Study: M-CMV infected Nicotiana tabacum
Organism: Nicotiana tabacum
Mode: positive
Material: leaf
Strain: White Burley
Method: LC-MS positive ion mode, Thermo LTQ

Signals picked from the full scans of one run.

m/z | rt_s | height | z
957.2 | 286 | 1.2e4 | -
879.4 | 286 | 1.2e4 | -
253.3 | 286 | 1.0e4 | -
215.3 | 286 | 2.1e4 | -
343.3 | 286 | 1.5e4 | -
821.1 | 286 | 1.2e4 | -
375.4 | 286 | 1.1e4 | -
86.3 | 286 | 4.0e4 | -
479.4 | 286 | 2.4e4 | -
296.3 | 286 | 1.9e4 | -
442.3 | 286 | 1.9e4 | -
447.5 | 286 | 1.4e4 | -
350.4 | 286 | 1.1e4 | -
822.3 | 287 | 2.6e4 | 1
340.4 | 287 | 2.0e4 | -
341.4 | 287 | 1.5e4 | -
263.3 | 287 | 1.2e4 | -
567.5 | 287 | 1.0e4 | -
362.5 | 287 | 5.4e4 | -
936.3 | 287 | 1.0e4 | -
518.5 | 287 | 1.0e4 | -
427.4 | 288 | 5.5e4 | 1
422.3 | 288 | 5.0e4 | 1
926.7 | 288 | 2.4e4 | -
272.3 | 288 | 2.0e4 | -
971.6 | 288 | 1.5e4 | -
384.4 | 288 | 1.1e4 | -
361.4 | 288 | 2.4e4 | -
924.5 | 288 | 1.4e4 | -
448.4 | 288 | 1.2e4 | -
812.7 | 288 | 9.9e3 | -
162.2 | 289 | 1.3e4 | -
959.9 | 289 | 1.2e4 | -
877.7 | 289 | 1.1e4 | -
387.4 | 289 | 1.2e4 | -
418.3 | 289 | 1.1e4 | -
678.2 | 289 | 5.5e4 | -
227.2 | 289 | 5.0e4 | -
701.4 | 289 | 4.8e4 | -
373.3 | 289 | 4.6e4 | -
927.0 | 289 | 3.3e4 | -
294.3 | 289 | 2.9e4 | -
385.3 | 289 | 2.3e4 | -
527.5 | 289 | 1.5e4 | -
696.4 | 289 | 1.4e4 | -
723.6 | 289 | 1.4e4 | -
989.8 | 289 | 1.2e4 | -
724.5 | 289 | 1.2e4 | -
964.9 | 289 | 1.2e4 | -
595.5 | 289 | 1.2e4 | -
657.0 | 289 | 1.1e4 | -
733.6 | 289 | 1.1e4 | -
399.4 | 289 | 1.1e4 | -
735.3 | 289 | 1.0e4 | 1
310.4 | 290 | 5.0e4 | -
673.7 | 290 | 2.4e4 | -
454.4 | 290 | 1.5e4 | -
382.2 | 290 | 1.5e4 | -
695.7 | 290 | 1.4e4 | -
459.4 | 290 | 1.3e4 | 1
713.4 | 290 | 1.2e4 | -
880.2 | 290 | 1.2e4 | -
383.4 | 290 | 1.1e4 | -
315.3 | 290 | 4.0e4 | -
504.4 | 290 | 2.0e4 | -
594.5 | 290 | 1.7e4 | -
984.3 | 290 | 1.4e4 | 1
926.1 | 290 | 1.3e4 | -
908.7 | 290 | 1.2e4 | -
179.2 | 290 | 1.1e4 | -
899.9 | 290 | 1.0e4 | -
334.5 | 291 | 2.2e4 | -
505.5 | 291 | 2.2e4 | -
927.4 | 291 | 1.5e4 | -
979.2 | 291 | 1.1e4 | -
268.2 | 291 | 4.8e4 | -
240.2 | 291 | 4.1e4 | -
267.3 | 291 | 3.5e4 | -
429.3 | 291 | 3.4e4 | 1
273.2 | 291 | 2.0e4 | -
464.2 | 291 | 2.0e4 | 1
332.4 | 291 | 1.9e4 | -
685.2 | 291 | 1.3e4 | -
536.2 | 291 | 1.0e4 | -
870.5 | 292 | 1.4e4 | -
691.6 | 292 | 1.3e4 | -
901.1 | 292 | 1.8e4 | -
363.4 | 293 | 2.6e4 | -
500.6 | 293 | 1.6e4 | -
823.5 | 293 | 1.5e4 | -
484.4 | 293 | 1.5e4 | -
883.1 | 293 | 1.4e4 | -
462.2 | 293 | 1.3e4 | -
371.4 | 293 | 1.3e4 | -
477.5 | 293 | 1.2e4 | -
251.3 | 293 | 1.1e4 | -
510.4 | 293 | 1.1e4 | -
250.3 | 293 | 3.4e4 | -
329.3 | 293 | 1.9e4 | -
449.6 | 293 | 1.7e4 | -
521.6 | 293 | 1.6e4 | -
538.4 | 293 | 1.4e4 | -
471.2 | 293 | 1.1e4 | -
585.5 | 293 | 1.1e4 | -
445.2 | 293 | 1.1e4 | -
599.5 | 293 | 1.0e4 | -
537.2 | 293 | 9.9e3 | -
967.6 | 294 | 1.3e4 | -
442.3 | 294 | 1.2e4 | -
474.5 | 294 | 1.0e4 | -
975.5 | 294 | 9.9e3 | -
331.2 | 294 | 5.0e4 | -
567.9 | 294 | 2.0e4 | -
726.5 | 294 | 1.4e4 | -
471.6 | 294 | 1.2e4 | -
367.3 | 294 | 1.1e4 | -
452.3 | 294 | 1.1e4 | -
297.1 | 294 | 1.0e4 | -
731.7 | 294 | 2.9e4 | -
310.3 | 294 | 2.8e4 | -
645.4 | 294 | 1.5e4 | -
670.7 | 294 | 1.4e4 | -
586.4 | 294 | 1.1e4 | -
253.2 | 294 | 1.0e4 | -
86.4 | 295 | 3.4e4 | -
377.4 | 295 | 2.2e4 | -
879.9 | 295 | 1.7e4 | 1
882.3 | 295 | 1.3e4 | -
725.7 | 295 | 1.3e4 | -
715.8 | 295 | 1.1e4 | -
759.5 | 295 | 1.1e4 | -
286.5 | 295 | 4.6e4 | -
322.2 | 295 | 2.5e4 | -
321.5 | 295 | 2.2e4 | -
542.2 | 295 | 1.8e4 | 1
501.6 | 295 | 1.5e4 | -
259.3 | 295 | 1.2e4 | -
223.2 | 296 | 2.7e4 | -
105.2 | 296 | 2.5e4 | -
340.2 | 296 | 2.4e4 | -
523.2 | 296 | 1.9e4 | -
929.8 | 296 | 1.9e4 | -
485.4 | 296 | 1.5e4 | -
179.3 | 296 | 1.3e4 | -
535.6 | 296 | 1.2e4 | -
524.3 | 296 | 1.2e4 | -
193.1 | 296 | 1.2e4 | -
306.3 | 296 | 1.0e4 | -
573.5 | 296 | 9.9e3 | -
651.6 | 296 | 1.1e4 | -
688.5 | 296 | 1.0e4 | -
888.9 | 296 | 1.0e4 | -
274.4 | 297 | 3.8e4 | -
388.2 | 297 | 2.9e4 | -
733.6 | 297 | 1.3e4 | -
444.4 | 297 | 1.1e4 | -
313.2 | 297 | 5.0e4 | -
95.2 | 297 | 4.7e4 | -
455.4 | 297 | 3.1e4 | -
418.3 | 297 | 2.9e4 | 1
420.4 | 297 | 1.5e4 | -
685.6 | 297 | 1.5e4 | -
296.3 | 297 | 1.5e4 | -
443.4 | 297 | 1.4e4 | -
780.5 | 297 | 1.3e4 | -
773.8 | 297 | 1.1e4 | -
683.1 | 297 | 5.6e4 | -
375.4 | 297 | 4.7e4 | -
387.3 | 297 | 3.9e4 | -
295.3 | 297 | 3.8e4 | -
682.5 | 297 | 2.7e4 | -
602.3 | 297 | 2.4e4 | -
705.5 | 297 | 2.1e4 | 1
795.7 | 297 | 1.7e4 | -
417.3 | 297 | 1.5e4 | -
439.4 | 297 | 1.5e4 | -
432.5 | 297 | 1.2e4 | -
578.5 | 297 | 1.2e4 | -
667.5 | 297 | 1.0e4 | -
372.3 | 298 | 4.8e4 | -
617.5 | 298 | 3.5e4 | -
247.3 | 298 | 3.2e4 | -
450.4 | 298 | 2.7e4 | -
554.6 | 298 | 2.5e4 | -
612.2 | 298 | 2.2e4 | -
593.5 | 298 | 2.1e4 | -
881.7 | 298 | 1.8e4 | -
589.4 | 298 | 1.8e4 | -
555.6 | 298 | 1.7e4 | -
686.5 | 298 | 1.6e4 | -
556.5 | 298 | 1.6e4 | -
389.3 | 298 | 1.5e4 | -
633.0 | 298 | 1.5e4 | -
741.8 | 298 | 1.4e4 | -
732.5 | 298 | 1.4e4 | -
608.7 | 298 | 1.2e4 | -
576.5 | 298 | 1.2e4 | -
416.3 | 298 | 1.1e4 | -
743.8 | 298 | 1.1e4 | -
599.6 | 298 | 4.3e4 | 1
734.2 | 298 | 3.2e4 | 1
390.6 | 298 | 2.7e4 | -
373.4 | 298 | 2.7e4 | -
275.3 | 298 | 2.3e4 | -
999.7 | 298 | 2.1e4 | -
762.6 | 298 | 1.3e4 | 1
927.6 | 298 | 1.1e4 | -
449.4 | 298 | 1.0e4 | -
368.2 | 299 | 2.8e4 | -
529.5 | 299 | 2.7e4 | -
713.6 | 299 | 2.6e4 | -
905.8 | 299 | 1.8e4 | 1
401.4 | 299 | 1.8e4 | -
708.5 | 299 | 1.4e4 | -
597.3 | 299 | 1.2e4 | -
588.3 | 299 | 3.5e4 | -
857.9 | 299 | 3.2e4 | 1
564.3 | 299 | 3.0e4 | 1
907.9 | 299 | 2.3e4 | -
887.6 | 299 | 2.2e4 | -
584.6 | 299 | 1.8e4 | -
612.5 | 299 | 1.6e4 | -
520.2 | 299 | 1.6e4 | -
547.4 | 299 | 1.6e4 | -
523.5 | 299 | 1.5e4 | -
645.5 | 299 | 1.4e4 | 1
925.7 | 299 | 1.4e4 | -
615.6 | 299 | 1.4e4 | -
963.9 | 299 | 1.4e4 | -
618.6 | 299 | 1.3e4 | -
248.2 | 299 | 1.3e4 | -
585.7 | 299 | 1.3e4 | -
629.5 | 299 | 1.1e4 | -
541.4 | 299 | 1.1e4 | -
648.6 | 299 | 1.0e4 | -
569.5 | 299 | 2.7e4 | 1
873.0 | 299 | 2.1e4 | -
876.7 | 299 | 1.5e4 | -
784.6 | 299 | 1.3e4 | -
402.4 | 299 | 1.2e4 | -
403.5 | 299 | 1.0e4 | -
298.4 | 300 | 3.4e4 | -
607.7 | 300 | 1.4e4 | -
482.5 | 300 | 1.2e4 | -
941.9 | 300 | 1.2e4 | -
560.5 | 300 | 1.1e4 | -
407.3 | 300 | 1.0e4 | -
999.1 | 300 | 2.3e4 | -
566.3 | 300 | 1.8e4 | -
630.6 | 300 | 1.2e4 | -
92.2 | 300 | 1.2e4 | -
308.3 | 300 | 1.2e4 | -
776.8 | 300 | 1.1e4 | -
885.2 | 300 | 1.0e4 | -
994.9 | 301 | 4.5e4 | -
338.4 | 301 | 4.0e4 | -
525.5 | 301 | 3.3e4 | 1
485.3 | 301 | 2.7e4 | -
461.5 | 301 | 1.9e4 | -
327.3 | 301 | 1.3e4 | -
897.8 | 301 | 1.1e4 | -
360.4 | 301 | 2.5e4 | -
891.6 | 301 | 2.2e4 | 1
322.2 | 301 | 2.0e4 | -
578.3 | 301 | 1.5e4 | -
505.5 | 301 | 1.4e4 | -
862.7 | 301 | 1.1e4 | -
364.4 | 301 | 1.1e4 | -
782.6 | 301 | 9.9e3 | -
271.4 | 302 | 3.3e4 | -
362.4 | 302 | 3.2e4 | -
826.4 | 302 | 2.7e4 | -
266.2 | 302 | 2.5e4 | -
961.7 | 302 | 2.3e4 | 1
577.5 | 302 | 2.2e4 | -
291.4 | 302 | 2.0e4 | -
959.7 | 302 | 1.9e4 | -
549.7 | 302 | 1.7e4 | -
831.2 | 302 | 1.7e4 | -
611.4 | 302 | 1.6e4 | -
909.9 | 302 | 1.5e4 | -
501.5 | 302 | 1.5e4 | -
761.1 | 302 | 1.4e4 | -
574.6 | 302 | 1.3e4 | -
860.7 | 302 | 1.3e4 | -
839.8 | 302 | 1.2e4 | -
974.9 | 302 | 1.2e4 | -
816.8 | 302 | 1.2e4 | -
665.2 | 302 | 1.1e4 | -
819.2 | 302 | 1.1e4 | -
689.4 | 302 | 1.1e4 | -
697.9 | 302 | 1.1e4 | -
835.6 | 302 | 1.0e4 | -
592.8 | 302 | 1.0e4 | -
865.2 | 302 | 9.9e3 | -
340.4 | 302 | 4.3e4 | -
244.1 | 302 | 3.2e4 | -
314.4 | 302 | 2.5e4 | -
493.6 | 302 | 1.5e4 | -
530.6 | 302 | 1.3e4 | -
666.7 | 302 | 1.3e4 | -
251.3 | 302 | 3.8e4 | -
969.8 | 302 | 2.7e4 | -
587.6 | 302 | 2.2e4 | -
765.6 | 302 | 1.3e4 | -
476.5 | 302 | 1.1e4 | -
268.1 | 302 | 1.1e4 | -
808.8 | 302 | 1.0e4 | -
811.6 | 302 | 1.0e4 | -
804.8 | 302 | 1.0e4 | -
332.5 | 303 | 4.4e4 | -
357.3 | 303 | 3.9e4 | -
996.4 | 303 | 3.6e4 | -
349.4 | 303 | 3.4e4 | -
812.7 | 303 | 3.3e4 | 1
551.5 | 303 | 3.0e4 | -
970.7 | 303 | 2.9e4 | 1
355.4 | 303 | 2.3e4 | -
929.6 | 303 | 2.3e4 | 1
418.4 | 303 | 2.1e4 | -
384.3 | 303 | 2.0e4 | -
365.4 | 303 | 2.0e4 | -
447.3 | 303 | 1.9e4 | -
885.6 | 303 | 1.8e4 | -
908.8 | 303 | 1.5e4 | -
669.7 | 303 | 1.4e4 | -
546.3 | 303 | 1.4e4 | -
425.2 | 303 | 1.3e4 | -
951.7 | 303 | 1.2e4 | -
464.3 | 303 | 1.2e4 | -
412.4 | 303 | 1.1e4 | -
449.4 | 303 | 1.1e4 | -
465.4 | 303 | 1.1e4 | -
797.6 | 303 | 1.1e4 | -
620.6 | 303 | 1.0e4 | -
792.9 | 303 | 5.8e4 | -
846.8 | 303 | 4.3e4 | -
814.8 | 303 | 2.2e4 | 1
298.5 | 303 | 1.8e4 | -
882.0 | 303 | 1.7e4 | 1
494.3 | 303 | 1.6e4 | -
834.6 | 303 | 1.5e4 | -
497.4 | 303 | 1.4e4 | -
791.4 | 303 | 1.2e4 | -
878.8 | 303 | 1.2e4 | -
575.5 | 303 | 1.2e4 | -
833.0 | 303 | 1.1e4 | -
519.3 | 303 | 1.1e4 | -
404.4 | 303 | 1.0e4 | -
751.4 | 303 | 1.0e4 | -
989.8 | 304 | 5.0e4 | -
643.5 | 304 | 4.1e4 | 1
437.4 | 304 | 3.6e4 | -
324.4 | 304 | 2.0e4 | -
506.5 | 304 | 1.9e4 | -
793.4 | 304 | 1.8e4 | -
995.2 | 304 | 1.4e4 | -
924.8 | 304 | 1.1e4 | -
523.4 | 304 | 1.1e4 | -
572.7 | 304 | 1.0e4 | -
219.2 | 304 | 1.0e4 | -
257.2 | 304 | 5.0e4 | -
638.4 | 304 | 4.2e4 | 1
300.4 | 304 | 2.7e4 | -
160.3 | 304 | 2.2e4 | -
195.0 | 304 | 1.5e4 | -
571.6 | 304 | 1.4e4 | -
489.4 | 304 | 1.4e4 | -
926.8 | 304 | 1.3e4 | -
864.0 | 304 | 1.2e4 | -
565.7 | 304 | 1.1e4 | -
967.8 | 304 | 1.1e4 | -
903.0 | 304 | 1.1e4 | -
487.6 | 304 | 1.1e4 | -
603.5 | 305 | 3.9e4 | 1
598.3 | 305 | 3.4e4 | -
840.7 | 305 | 2.3e4 | -
583.6 | 305 | 2.1e4 | 1
689.7 | 305 | 1.3e4 | 1
872.0 | 305 | 1.3e4 | -
459.5 | 305 | 1.3e4 | -
640.9 | 305 | 1.3e4 | -
445.3 | 305 | 1.2e4 | -
671.7 | 305 | 1.2e4 | -
467.5 | 305 | 1.1e4 | -
366.4 | 305 | 4.3e4 | -
659.6 | 305 | 2.7e4 | 1
250.1 | 305 | 1.9e4 | -
687.5 | 305 | 1.8e4 | 1
402.5 | 305 | 1.7e4 | -
881.3 | 305 | 1.6e4 | -
490.4 | 305 | 1.5e4 | -
422.3 | 305 | 1.4e4 | -
960.8 | 305 | 1.4e4 | -
491.4 | 305 | 1.3e4 | -
241.2 | 305 | 1.3e4 | -
451.3 | 305 | 1.3e4 | -
980.8 | 305 | 1.1e4 | -
953.1 | 305 | 2.1e4 | -
945.8 | 305 | 2.0e4 | 1
